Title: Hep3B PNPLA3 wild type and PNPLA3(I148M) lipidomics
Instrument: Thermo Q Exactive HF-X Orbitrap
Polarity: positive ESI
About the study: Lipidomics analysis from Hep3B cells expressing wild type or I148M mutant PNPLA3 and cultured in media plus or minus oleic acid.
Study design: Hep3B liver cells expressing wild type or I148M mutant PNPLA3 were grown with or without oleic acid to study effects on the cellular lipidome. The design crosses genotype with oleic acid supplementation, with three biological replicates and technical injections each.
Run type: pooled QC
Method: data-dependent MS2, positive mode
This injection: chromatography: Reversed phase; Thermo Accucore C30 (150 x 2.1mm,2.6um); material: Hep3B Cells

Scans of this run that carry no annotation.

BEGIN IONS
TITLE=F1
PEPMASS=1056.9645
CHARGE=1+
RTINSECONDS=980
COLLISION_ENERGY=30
74.0970 99
79.0696 18
82.8996 19
106.0822 21
125.8531 26
153.0469 20
167.2178 21
171.9337 21
249.8356 22
272.6987 20
302.7914 100
366.2045 23
374.8101 20
384.3253 57
401.3506 27
447.7894 21
561.5635 22
584.9959 22
623.5372 21
664.6319 22
672.6921 27
702.0152 30
END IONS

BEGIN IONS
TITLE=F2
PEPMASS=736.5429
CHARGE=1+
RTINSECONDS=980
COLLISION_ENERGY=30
69.0822 23
74.0970 100
137.8269 22
167.9081 20
179.9362 23
184.0733 24
207.2149 25
262.1182 21
292.2653 26
302.7921 37
342.3222 22
359.3016 21
467.1569 22
528.3270 23
END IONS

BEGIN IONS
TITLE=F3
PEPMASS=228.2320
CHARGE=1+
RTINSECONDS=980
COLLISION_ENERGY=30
54.9340 7
56.0268 7
84.9599 7
111.0114 7
116.0726 6
116.1055 6
149.0595 25
175.1479 6
205.0394 10
228.2317 100
END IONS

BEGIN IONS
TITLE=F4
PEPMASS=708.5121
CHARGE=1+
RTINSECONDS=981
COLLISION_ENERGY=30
55.0598 15
58.8875 15
66.9508 15
93.0090 14
115.1065 16
135.0307 16
144.9286 15
183.8285 16
211.9285 16
249.7579 17
253.2421 18
302.7952 71
495.2643 100
551.3269 78
563.6329 18
701.8898 33
END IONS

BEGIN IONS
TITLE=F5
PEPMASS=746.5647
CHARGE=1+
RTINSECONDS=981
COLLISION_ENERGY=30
89.0602 4
105.0700 4
131.0854 5
184.0728 7
302.7851 7
355.2994 12
384.3253 100
385.3292 5
401.3518 34
END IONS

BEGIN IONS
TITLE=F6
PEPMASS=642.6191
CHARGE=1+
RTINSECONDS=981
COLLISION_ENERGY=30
100.0437 7
132.9772 11
200.8265 8
262.2525 100
271.1500 9
280.2630 12
291.9940 8
294.0187 10
300.9505 9
301.9107 11
302.7990 38
393.2443 9
455.1669 9
609.4940 9
END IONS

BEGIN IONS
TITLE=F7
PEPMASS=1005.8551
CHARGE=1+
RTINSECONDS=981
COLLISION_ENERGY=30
117.0038 9
150.9071 9
210.8802 100
222.0730 9
302.7779 10
302.7958 23
466.0801 9
543.2409 11
579.9337 10
589.0941 12
705.5866 32
812.0560 10
1005.8539 86
END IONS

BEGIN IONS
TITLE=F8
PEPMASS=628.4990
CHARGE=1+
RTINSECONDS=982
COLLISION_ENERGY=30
51.0522 7
59.0725 9
62.0786 14
66.0483 8
73.9194 8
76.9473 9
89.0600 28
133.0855 16
201.2136 10
210.8620 100
210.8727 13
302.7836 18
304.9112 9
331.9607 12
348.0737 10
425.8327 10
438.4707 9
END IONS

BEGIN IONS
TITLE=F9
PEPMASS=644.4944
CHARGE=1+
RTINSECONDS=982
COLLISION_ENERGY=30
54.0385 36
89.0600 90
133.0857 100
147.8741 44
302.7960 88
349.2968 44
END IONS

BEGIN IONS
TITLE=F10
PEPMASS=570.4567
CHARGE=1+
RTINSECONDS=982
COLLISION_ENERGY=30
72.0642 18
82.9778 19
89.0601 82
110.1258 21
110.8461 19
133.0856 100
145.8736 17
164.8952 20
253.1708 23
302.7813 37
302.8012 50
383.4111 23
469.8577 22
497.2868 22
538.4236 24
546.4073 22
END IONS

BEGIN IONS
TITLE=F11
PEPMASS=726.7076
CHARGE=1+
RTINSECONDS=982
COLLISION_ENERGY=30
136.8859 51
137.0390 46
302.7797 52
302.7989 100
381.3824 94
385.3278 92
469.3239 56
508.2175 63
712.4829 65
END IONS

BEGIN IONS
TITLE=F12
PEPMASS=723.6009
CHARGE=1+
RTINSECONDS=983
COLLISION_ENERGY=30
99.0589 4
101.0247 4
131.9507 4
172.8273 4
241.8998 4
252.7956 4
292.0264 4
302.7879 17
469.9387 4
495.2636 9
702.2671 6
723.5990 100
END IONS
